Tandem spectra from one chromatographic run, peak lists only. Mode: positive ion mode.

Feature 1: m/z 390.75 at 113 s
           mz Rel. Int. [%]
---------------------------
     129.1021             4
     130.0499             4
     147.0762            14
     149.0232           100
     167.0335             5
     169.1336             5
     181.1331             3
     183.1494             4
     185.1649             3
     197.1285             3
     197.1649             3
     211.1430             2
     226.1181             4
     227.1021             3
     244.1288            19
     323.2430             5
     341.2531             3
     372.2239             5

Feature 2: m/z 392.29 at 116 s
           mz Rel. Int. [%]
---------------------------
     120.0809            18
     129.1020             5
     149.0232           100
     150.0266            48
     158.0968             3
     167.0337             6
     168.0372             2
     175.0896             2
     201.1234             3
     203.1174             7
     226.1537             3

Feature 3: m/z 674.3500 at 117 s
           mz Rel. Int. [%]
---------------------------
     130.0498             3
     147.0762            16
     227.1023             5
     233.1281            15
     244.1288           100
     261.1231             7
     268.1648             3
     407.1912             3

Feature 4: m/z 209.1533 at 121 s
           mz Rel. Int. [%]
---------------------------
     107.0857            41
     109.0650            40
     121.1013            29
     123.0805           100
     123.1169            31
     125.0961            27
     131.0854            28
     133.1011            67
     139.1117            48
     149.0960            34
     149.1324            26
     151.0753            25
     151.1116            68
     153.0911            27
     163.1479            31
     173.1323            38
     191.1427            44
     209.1534            77

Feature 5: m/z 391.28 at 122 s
           mz Rel. Int. [%]
---------------------------
     129.1022             4
     130.0499             5
     147.0763            12
     149.0232           100
     167.0337             6
     169.1333             4
     183.1490             3
     197.1648             2
     211.1438             2
     226.1187             2
     227.1023             3
     244.1289            16
     245.1322             3
     323.2432             3
     341.2536             2

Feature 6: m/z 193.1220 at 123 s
           mz Rel. Int. [%]
---------------------------
     105.0702            62
     107.0858            31
     119.0493            20
     119.0856            42
     131.0860            11
     133.0647            20
     133.1011            60
     135.0804            36
     135.1167            16
     147.0803            18
     147.1167           100
     151.1115            21
     157.1011            31
     161.0591            21
     165.1266            12
     169.9732            14
     175.1117            49
     193.1218            55

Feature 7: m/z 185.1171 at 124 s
           mz Rel. Int. [%]
---------------------------
     105.0703            11
     107.0858            72
     109.0650            24
     111.0445             6
     111.0807             6
     121.1013           100
     123.1169            19
     125.0598            31
     125.0963            23
     131.0854            11
     139.1116            69
     149.0960            69
     149.1324             5
     153.0545            58
     154.0624            13
     167.1066            81
     167.1427             6
     185.1162            38

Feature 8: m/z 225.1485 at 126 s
           mz Rel. Int. [%]
---------------------------
     107.0858            33
     109.0650            23
     111.0806            22
     119.0857            35
     121.1012            41
     123.0805            60
     125.0962            34
     137.0960            29
     139.0753            29
     147.1165            27
     149.0960            74
     161.0959            22
     161.1323            24
     165.1273            28
     167.1066            27
     179.1066            21
     189.1271            34
     207.1377           100

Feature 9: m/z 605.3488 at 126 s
           mz Rel. Int. [%]
---------------------------
     129.1021             5
     159.1125            69
     173.1281            37
     187.1076           100
     201.1232            51
     219.1332            18
     227.1751             5
     255.1696             6
     270.1464             5
     282.1805             5
     288.1557             7
     296.1954            16
     300.1909            22
     306.1801             4
     351.2057             7
     369.2117            40
     443.1677            21
     468.3748             4

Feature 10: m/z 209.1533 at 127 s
           mz Rel. Int. [%]
---------------------------
     107.0858            33
     109.0649            33
     109.1014            31
     119.0856            27
     121.1012            25
     123.0805           100
     125.0961            31
     131.0854            27
     133.1012            60
     135.0804            25
     139.1117            30
     149.0961            22
     149.1322            28
     151.1116            87
     153.0908            28
     173.1323            38
     191.1428            35
     209.1533            56

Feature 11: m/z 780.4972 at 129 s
           mz Rel. Int. [%]
---------------------------
     129.1022             4
     147.0762             8
     169.1331             5
     181.1331             4
     183.1492             6
     197.1282             6
     197.1647             8
     211.1436             7
     227.1024             4
     244.1288           100
     310.2117             7
     323.2432            11
     341.2545             7
     393.2851             4
     440.2490             5
     509.3806             9
     537.3749            12
     780.4946             5

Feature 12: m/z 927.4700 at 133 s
           mz Rel. Int. [%]
---------------------------
     610.3134             2
     667.3356             2
     711.3648             4
     713.3446             2
     738.3719             2
     739.3635             2
     740.3541             4
     757.3687             5
     766.3668             2
     782.4021             3
     784.3795            19
     810.3953             5
     828.4061            49
     839.4227             5
     865.4414             4
     883.4483            32
     909.4621             7
     927.4741           100

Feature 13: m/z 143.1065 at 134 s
           mz Rel. Int. [%]
---------------------------
     101.0964            11
     105.0701             3
     107.0858            44
     120.0236             7
     125.0961           100
     143.1067            15

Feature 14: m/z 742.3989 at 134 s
           mz Rel. Int. [%]
---------------------------
     155.0812            20
     169.1332            18
     197.1282            16
     213.1595             6
     243.1331             6
     247.1284             7
     254.1497             8
     256.1285             9
     284.1236           100
     300.1548            12
     355.1970            15
     369.2128            32
     383.1918            51
     397.2075            66
     468.2809            36
     496.2759            31
     567.3493             6
     643.3291            10

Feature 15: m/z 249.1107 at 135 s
           mz Rel. Int. [%]
---------------------------
     111.0806             4
     121.1012             5
     129.0699             5
     131.0856            10
     149.0960             4
     157.0651             4
     159.0803            19
     161.0959            15
     167.1066             4
     171.0802             4
     175.0968             4
     187.0752            18
     189.0910            10
     189.1275             4
     204.0778            10
     213.1103             4
     231.1015             9
     249.1111           100

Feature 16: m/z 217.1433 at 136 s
           mz Rel. Int. [%]
---------------------------
     101.0599             2
     101.0963             3
     107.0858            46
     111.0444             4
     125.0961            71
     129.0696             2
     143.1065             7
     149.0118             2
     155.0707             5
     173.0806             5
     193.9476             3
     199.0633             3
     217.1431           100

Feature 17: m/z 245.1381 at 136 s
           mz Rel. Int. [%]
---------------------------
     107.0858            21
     109.1013             4
     111.0807             3
     116.9664             3
     117.0698             2
     121.1011             4
     125.0961           100
     135.0804            10
     139.1116             2
     143.1066             6
     153.0909             9
     163.1116             2
     171.1013            20
     189.1119            70
     199.0444             5
     217.0747             2
     227.1274            25
     245.1378            40

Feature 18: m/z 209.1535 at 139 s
           mz Rel. Int. [%]
---------------------------
     107.0858            21
     109.0651            26
     109.1014            24
     121.1012            22
     123.0805           100
     125.0961            26
     131.0856            18
     133.1011            49
     135.0804            18
     149.0959            21
     149.1323            26
     151.0753            17
     151.1116            91
     153.0908            22
     173.1320            26
     191.1063            17
     191.1428            24
     209.1533            39

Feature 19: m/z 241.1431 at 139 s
           mz Rel. Int. [%]
---------------------------
     107.0858            91
     109.0649            12
     121.1013            10
     123.0804            12
     125.0961           100
     137.0961            10
     139.1116             7
     143.1066            11
     163.1115            17
     165.0908            11
     177.1281             7
     181.1219            12
     183.1014            10
     194.9433            27
     205.1219            14
     217.9589            16
     223.1322            14
     241.1407            11

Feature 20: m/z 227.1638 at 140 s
           mz Rel. Int. [%]
---------------------------
     107.0857            17
     109.0650             9
     109.1014           100
     121.1012            18
     123.0805            62
     125.0961            38
     127.0754            12
     127.1117            30
     133.1010            28
     135.0803            11
     149.0959             9
     149.1323            19
     151.1116            79
     167.1429            10
     169.1221            12
     173.1322            23
     191.1427            25
     209.1533            43

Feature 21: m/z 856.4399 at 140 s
           mz Rel. Int. [%]
---------------------------
     155.0812            20
     186.1234             9
     197.1281             4
     213.1593             4
     214.1180             4
     243.1334             5
     247.1284             5
     256.1286             8
     284.1235           100
     300.1549             8
     351.2018             3
     369.2126            35
     383.1920             5
     397.2074            60
     468.2809            11
     478.2647             4
     496.2760            14
     643.3284            12

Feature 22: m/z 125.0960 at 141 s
           mz Rel. Int. [%]
---------------------------
     105.0703             7
     107.0494             2
     107.0857            42
     109.0651             2
     125.0962           100

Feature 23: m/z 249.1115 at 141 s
           mz Rel. Int. [%]
---------------------------
     129.0698             6
     131.0855            11
     143.0856             3
     157.0646             5
     159.0803            24
     161.0958            12
     171.0798             5
     173.0594             3
     187.0751            22
     189.0907            14
     189.1265             3
     191.1059             3
     199.0753             4
     204.0779            11
     216.0776             4
     221.1171             4
     231.1012            10
     249.1114           100

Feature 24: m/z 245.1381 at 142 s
           mz Rel. Int. [%]
---------------------------
     107.0858            19
     109.1014             4
     111.0809             3
     121.1015             5
     123.0805             3
     125.0961           100
     135.0802            10
     139.1115             3
     143.1064             4
     153.0909             8
     163.1113             5
     171.1013            23
     189.1119            66
     199.0443             3
     227.0585             2
     227.1273            27
     245.1379            41

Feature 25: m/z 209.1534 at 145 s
           mz Rel. Int. [%]
---------------------------
     105.0701            17
     107.0858            28
     109.0649            20
     109.1014            30
     121.1012            25
     123.0805           100
     131.0856            17
     133.1011            41
     135.0802            18
     145.1010            17
     149.0596            17
     149.1322            24
     151.1116            94
     153.0907            18
     163.1115            20
     173.1323            20
     191.1429            29
     209.1533            43

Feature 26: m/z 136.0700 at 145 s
           mz Rel. Int. [%]
---------------------------
     107.0860            16
     108.0825            17
     108.0893           100

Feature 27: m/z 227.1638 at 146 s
           mz Rel. Int. [%]
---------------------------
     107.0858            15
     109.1014           100
     119.0855             8
     121.1012            19
     123.0805            46
     125.0961            34
     127.0753            10
     127.1117            34
     133.1011            24
     135.0803            10
     149.1324            20
     151.1116            70
     153.0909             9
     167.1429            12
     169.1222            11
     173.1322            20
     191.1428            25
     209.1535            43

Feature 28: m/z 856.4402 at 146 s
           mz Rel. Int. [%]
---------------------------
     155.0812            22
     186.1235            10
     197.1284             3
     213.1591             4
     214.1172             4
     243.1335             5
     247.1290             4
     256.1288             8
     284.1235           100
     300.1547             9
     351.2023             4
     369.2128            39
     383.1931             5
     397.2075            64
     468.2819            13
     478.2686             3
     496.2752            14
     643.3278            12

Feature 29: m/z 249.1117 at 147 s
           mz Rel. Int. [%]
---------------------------
     129.0699             6
     131.0856            11
     143.0856             3
     145.0647             3
     157.0647             6
     159.0803            26
     161.0959            11
     171.0800             5
     173.0594             3
     187.0752            27
     189.0908            15
     199.0750             5
     204.0780            12
     216.0782             3
     219.1009             3
     221.1164             4
     231.1013            10
     249.1116           100

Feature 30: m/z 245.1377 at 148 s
           mz Rel. Int. [%]
---------------------------
     107.0858            18
     109.1015             4
     111.0807             2
     121.1014             7
     125.0962           100
     135.0804            10
     135.1169             3
     139.1114             5
     143.1066             5
     153.0908             8
     163.1115             7
     171.1013            24
     181.1220             2
     189.1119            67
     199.0439             3
     227.0585             6
     227.1275            28
     245.1378            41

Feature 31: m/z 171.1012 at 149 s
           mz Rel. Int. [%]
---------------------------
     101.0963             7
     105.0700             4
     107.0857            69
     111.0806            11
     117.0699             3
     125.0961           100
     135.0803            11
     153.0905             5

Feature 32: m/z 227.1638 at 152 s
           mz Rel. Int. [%]
---------------------------
     107.0857            11
     109.1014           100
     119.0856             5
     121.1012            10
     123.0805            30
     123.1168             6
     125.0961            15
     127.0753             6
     127.1117            32
     133.1011            15
     135.0803             5
     149.1324            16
     151.1115            45
     167.1428             8
     169.1221             9
     173.1322            14
     191.1428            16
     209.1534            26

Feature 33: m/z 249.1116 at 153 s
           mz Rel. Int. [%]
---------------------------
     129.0698             7
     131.0854            11
     143.0853             3
     145.0645             3
     157.0645             6
     159.0802            27
     161.0958             9
     171.0800             6
     173.0595             3
     187.0751            27
     189.0907            14
     199.0750             4
     204.0778            13
     216.0778             5
     219.1013             3
     221.1167             5
     231.1012            11
     249.1117           100

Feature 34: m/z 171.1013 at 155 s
           mz Rel. Int. [%]
---------------------------
     101.0962             4
     107.0858            67
     109.0648             4
     111.0806             8
     117.0704             2
     125.0961           100
     135.0803            10
     151.0697             4
     153.0910             6

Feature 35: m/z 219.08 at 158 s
           mz Rel. Int. [%]
---------------------------
     105.0338           100
     121.0288             4
     122.0728             4
     131.0855             8
     143.0359             9
     145.0172             9
     149.0595            12
     157.0645             4
     159.0803            11
     163.0276            47
     174.0674            10
     175.0750             7
     177.0909             6
     181.0380             8
     189.0908            32
     191.1057             4
     197.0121             5
     201.0906            14

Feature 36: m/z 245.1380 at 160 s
           mz Rel. Int. [%]
---------------------------
     107.0858            18
     109.1014             3
     111.0806             3
     125.0961           100
     135.0803             9
     143.1065             5
     153.0908             8
     171.1013            30
     189.1119            53
     227.1274            25
     245.1379            36

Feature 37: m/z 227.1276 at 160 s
           mz Rel. Int. [%]
---------------------------
     107.0858            11
     109.1014             7
     111.0807             2
     117.0699             2
     121.1010             3
     123.0805             2
     125.0961            51
     135.0803             5
     135.1166             1
     143.1064             2
     151.1118             2
     153.0905             4
     153.1273             1
     163.1114             2
     171.1013            15
     189.1119            23
     191.1063             2
     227.1274           100

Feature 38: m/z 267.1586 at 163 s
           mz Rel. Int. [%]
---------------------------
     101.0600             7
     111.0807             7
     121.1012             8
     123.0805            12
     125.0598            10
     141.0908             7
     149.0959            13
     163.1115             7
     167.1064            18
     171.1165             7
     189.1272            15
     191.1064            22
     207.1378            16
     209.1169           100
     213.1271             7
     231.1376            18
     249.1480            33
     267.1571            23

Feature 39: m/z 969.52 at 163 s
           mz Rel. Int. [%]
---------------------------
     155.0812            20
     197.1283             5
     213.1591             4
     228.1339            31
     243.1335             5
     247.1284             5
     256.1287             7
     284.1236           100
     300.1551             9
     327.2019             5
     351.2020             4
     369.2127            39
     383.1923             9
     397.2075            73
     468.2814            16
     496.2760            20
     610.3172             4
     643.3282            16

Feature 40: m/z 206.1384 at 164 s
           mz Rel. Int. [%]
---------------------------
     107.0858             9
     125.0961            66
     135.0805             5
     143.1065             5
     153.0907             7
     171.1013            45
     189.1119           100

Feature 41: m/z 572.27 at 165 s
           mz Rel. Int. [%]
---------------------------
     131.0489             3
     151.0752             5
     161.0595             5
     163.0751            25
     167.0701           100
     177.0908             4
     179.0701             5
     181.0856            11
     187.0750             4
     193.0857            34
     201.0904             3
     219.1014             2
     233.1168             6
     237.1117             4
     291.1008             2
     323.1271             6
     355.1532             9
     387.1796             3

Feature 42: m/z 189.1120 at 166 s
           mz Rel. Int. [%]
---------------------------
     107.0857            16
     125.0961           100
     135.0806             6
     138.8683             3
     165.9801             3
     171.1008            23
     189.1116            22

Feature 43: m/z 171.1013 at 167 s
           mz Rel. Int. [%]
---------------------------
     101.0598             5
     107.0858            78
     109.1013             6
     111.0809            16
     125.0961           100
     135.0806            18
     135.1168            25
     143.1175             6
     153.1274            10
     171.0999             8

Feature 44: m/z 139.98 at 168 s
           mz Rel. Int. [%]
---------------------------
     116.9663           100
     122.1046            11
     139.9820            70

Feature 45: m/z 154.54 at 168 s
           mz Rel. Int. [%]
---------------------------
     100.9914            10
     105.0338           100
     106.0371             6
     109.1014            15
     111.0809             2
     113.9639            13
     119.0017            15
     119.0856             4
     131.9739             3
     137.0123             3
     137.0961             5
     145.0171            12

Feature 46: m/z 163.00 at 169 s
           mz Rel. Int. [%]
---------------------------
     100.9913             7
     105.0338             7
     116.9663            25
     119.0017             9
     137.0122             2
     139.9820           100
     145.0170             3

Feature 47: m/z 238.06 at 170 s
           mz Rel. Int. [%]
---------------------------
     105.0337           100
     106.0371             4
     116.9663             6
     139.9821             4
     149.0596            55
     150.0628             3
     150.9839            19
     182.9740             5
     194.9735             5
     195.0103             3
     197.0288             3
     200.9849             3
     212.9842            20
     215.0391            26
     220.9892             9

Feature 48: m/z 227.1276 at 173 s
           mz Rel. Int. [%]
---------------------------
     107.0859            41
     109.1013            54
     111.0443            71
     111.0806            32
     119.0857            31
     121.0286            53
     121.1013            88
     123.0805            85
     125.0960            41
     133.1011            33
     135.1168            57
     145.1011            33
     151.1116            44
     153.1272            54
     163.1115           100
     181.1220            66
     191.1064            44
     209.1534            45

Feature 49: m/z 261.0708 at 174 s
           mz Rel. Int. [%]
---------------------------
     116.9663            18
     139.9819            17
     149.0233             2
     197.0277             3
     215.0390            37
     238.0549           100

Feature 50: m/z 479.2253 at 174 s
           mz Rel. Int. [%]
---------------------------
     107.0494           100
     121.0648             4
     129.1025             8
     131.0492            11
     133.0649            20
     145.0648             8
     147.0801             7
     149.0590            14
     151.0388             4
     157.0647             9
     171.0798             7
     173.0595            13
     187.1116            29
     211.1113             4
     233.0813             3
     269.0998             6
     284.1380             3
     461.2546             7

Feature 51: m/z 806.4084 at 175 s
           mz Rel. Int. [%]
---------------------------
     120.0809            16
     141.1020             3
     169.0969             9
     217.1333            21
     219.1489             9
     245.1119           100
     247.1436            10
     288.1704             2
     296.1600             2
     316.1646             4
     318.1804             3
     321.1954             2
     392.1822             6
     420.2278             2

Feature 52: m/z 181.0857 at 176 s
           mz Rel. Int. [%]
---------------------------
     105.0338           100
     107.0858             4
     111.0806             6
     121.0648             3
     121.1012             8
     123.0441            37
     125.0599             2
     135.0804             4
     135.1167             5
     139.9819             6
     142.0264             2
     145.1011             2
     153.0546             2
     153.1271             2
     163.0751             6
     163.1112             6
     171.0650             8
     181.0850            10

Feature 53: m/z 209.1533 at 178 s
           mz Rel. Int. [%]
---------------------------
     107.0858            30
     109.0650            23
     109.1014            84
     111.0443            33
     111.0806            50
     121.1013            25
     123.0805            26
     127.0753            37
     131.0855            25
     133.1012            68
     135.0804            24
     149.0596            27
     151.1116            40
     153.0909           100
     163.1115            24
     173.1322            34
     191.1427            27
     209.1532            28

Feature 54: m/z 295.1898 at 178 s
           mz Rel. Int. [%]
---------------------------
     107.0858            30
     109.0651            25
     109.1014            20
     111.0806            18
     119.0855            19
     121.1012            16
     123.0806            24
     133.1011            23
     135.0803            51
     137.0960            19
     149.0959            16
     149.1323            25
     153.0908           100
     159.1167            26
     193.1221            38
     209.1171            22
     211.1325            27
     295.1867            29

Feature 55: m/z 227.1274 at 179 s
           mz Rel. Int. [%]
---------------------------
     107.0858            18
     109.1014            25
     111.0443           100
     111.0807            28
     119.0857            12
     121.0285            21
     121.1013            26
     131.0855            11
     135.1167            46
     145.1010            29
     149.0959            13
     153.1272            88
     163.1115            92
     173.0959            19
     181.1220            90
     191.1063            43
     209.1170            15
     227.1273            25

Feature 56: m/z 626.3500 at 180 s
           mz Rel. Int. [%]
---------------------------
     120.0808            18
     136.0753             2
     182.0809             6
     191.1176            51
     199.1802            18
     219.1125           100
     227.1751             5
     233.1643             2
     261.1591             3
     287.1746             7
     295.1647             6
     332.1961            17

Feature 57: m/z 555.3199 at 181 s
           mz Rel. Int. [%]
---------------------------
     120.0808            60
     136.0757             4
     165.0548             2
     182.0809            17
     199.1801             7
     227.1752             3
     233.1644           100
     245.1125             9
     249.1595             3
     261.1592            41
     295.1649            14

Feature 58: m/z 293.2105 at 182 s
           mz Rel. Int. [%]
---------------------------
     105.0702            36
     107.0857            74
     109.0651            36
     109.1013            59
     119.0856            46
     123.0805           100
     125.0961            86
     127.1117            60
     133.1011            50
     135.0802            44
     135.1166            49
     137.0958            34
     147.1165            66
     149.0959            52
     153.0908            61
     159.1166            37
     165.1271            36
     275.2001            35

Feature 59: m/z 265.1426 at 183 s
           mz Rel. Int. [%]
---------------------------
     105.0702            25
     109.0649            31
     119.0856            36
     121.1009            30
     123.0806            29
     131.0855            28
     137.0958            32
     147.0803            24
     149.0959            29
     159.1167            29
     161.0959            44
     165.0909            53
     189.0909            25
     205.1220            29
     207.1007            28
     247.1325            40
     247.1693            26
     265.1420           100

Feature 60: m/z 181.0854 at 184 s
           mz Rel. Int. [%]
---------------------------
     105.0338            31
     107.0494            10
     107.0858            24
     111.0808             7
     116.9663             6
     121.0649            21
     121.1013            40
     123.0442            31
     123.0803            10
     125.0600             8
     135.0803           100
     135.1167            23
     139.9820            25
     145.1009            10
     163.0752            55
     163.1113            25
     171.0655             9
     181.0855            56

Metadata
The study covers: Homo sapiens, Felis catus
MS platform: qExactive
Study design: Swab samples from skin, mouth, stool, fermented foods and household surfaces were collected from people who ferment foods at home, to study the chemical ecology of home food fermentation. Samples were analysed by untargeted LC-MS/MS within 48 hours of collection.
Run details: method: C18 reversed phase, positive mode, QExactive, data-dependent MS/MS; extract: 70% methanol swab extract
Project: Fermentation Festival Samples GNPS
Keywords: Fermentation
